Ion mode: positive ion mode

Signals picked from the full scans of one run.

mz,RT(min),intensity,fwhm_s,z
299.909,0.72,7.5e1,3,-
202.977,0.72,6.9e1,4,-
112.973,0.73,7.3e1,4,-
131.041,0.73,5.0e1,4,-
320.873,0.75,4.4e2,2,-
358.842,0.77,1.4e2,3,-
510.787,0.77,1.3e2,3,-
426.827,0.77,8.4e1,3,-
594.752,0.77,8.3e1,2,-
1016.560,0.77,7.2e1,3,-
526.760,0.78,4.7e2,4,-
274.880,0.78,3.9e2,3,-
442.801,0.78,3.6e2,3,-
528.759,0.78,2.5e2,3,-
778.645,0.78,1.3e2,3,-
1116.486,0.78,1.0e2,3,-
612.722,0.78,8.5e1,3,-
846.621,0.78,7.5e1,3,-
762.664,0.78,7.5e1,4,-
947.563,0.78,5.7e1,3,-
1202.451,0.78,5.7e1,3,-
1166.463,0.78,5.5e1,2,-
1282.408,0.78,5.1e1,3,-
290.850,0.79,2.9e3,3,-
206.884,0.79,1.7e3,2,-
122.925,0.79,9.8e2,2,-
292.852,0.79,9.1e2,3,-
458.774,0.79,8.5e2,3,-
710.656,0.79,1.6e2,2,-
610.719,0.79,1.5e2,3,-
190.917,0.79,1.5e2,3,-
546.733,0.79,1.4e2,3,-
862.611,0.79,1.3e2,3,-
786.603,0.79,8.1e1,2,-
1204.418,0.79,8.0e1,2,-
462.774,0.79,7.6e1,3,-
1206.427,0.79,6.9e1,3,-
1040.511,0.79,6.9e1,3,-
1200.453,0.79,6.3e1,3,-
1198.444,0.79,5.7e1,2,-
1073.510,0.79,5.4e1,3,1
1108.494,0.79,5.0e1,3,-
852.594,0.79,4.4e1,2,-
542.734,0.79,1.2e3,3,-
544.734,0.79,5.9e2,4,-
208.890,0.79,5.1e2,3,-
460.774,0.79,4.2e2,3,-
124.927,0.79,2.1e2,4,-
380.774,0.79,1.7e2,2,-
294.854,0.79,1.3e2,5,-
864.610,0.79,1.2e2,5,-
532.718,0.79,1.1e2,2,-
448.760,0.79,6.4e1,4,-
210.890,0.79,4.9e1,3,-
212.854,0.81,3.3e2,2,-
214.852,0.81,7.7e1,3,-
185.037,0.82,2.9e2,2,-
222.034,0.82,2.2e2,2,-
184.077,0.83,2.1e2,2,-
446.764,0.83,1.5e2,2,-
484.708,0.83,9.7e1,3,-
133.064,0.83,7.6e1,3,-
105.113,0.83,7.3e1,3,-
258.116,0.85,1.5e2,4,-
130.051,0.85,3.5e2,4,1
104.073,0.85,9.2e1,2,-
147.079,0.86,2.2e2,5,-
177.065,0.86,5.3e1,3,-
215.023,0.87,1.1e2,3,-
138.057,0.90,2.8e2,3,-
381.086,0.90,1.7e2,3,-
293.067,0.91,5.2e2,2,-
263.019,0.92,4.5e2,7,-
116.071,0.92,3.8e2,3,-
247.048,0.92,1.1e2,5,-
517.012,0.92,7.3e1,2,-
324.063,0.93,5.3e1,2,-
543.135,0.94,6.5e2,3,1
382.086,0.94,6.4e2,4,-
383.085,0.94,4.8e2,4,1
325.116,0.94,4.5e2,4,-
335.068,0.94,3.7e2,2,-
723.195,0.94,3.2e2,4,-
145.054,0.94,1.7e2,3,-
490.182,0.94,1.6e2,4,-
489.198,0.94,1.1e2,3,-
685.243,0.94,9.4e1,2,-
707.214,0.94,9.4e1,2,-
163.063,0.94,9.0e1,5,-
361.142,0.94,9.0e1,3,-
523.194,0.94,8.9e1,2,-
366.116,0.94,6.7e1,5,-
127.041,0.95,2.5e2,3,1
1065.306,0.95,1.4e2,4,-
712.200,0.95,7.2e1,2,-
279.056,0.95,7.2e1,4,-
541.141,0.95,6.8e1,3,-
885.262,0.95,5.3e1,2,-
348.074,0.96,6.2e2,2,-
349.082,0.96,9.8e1,2,-
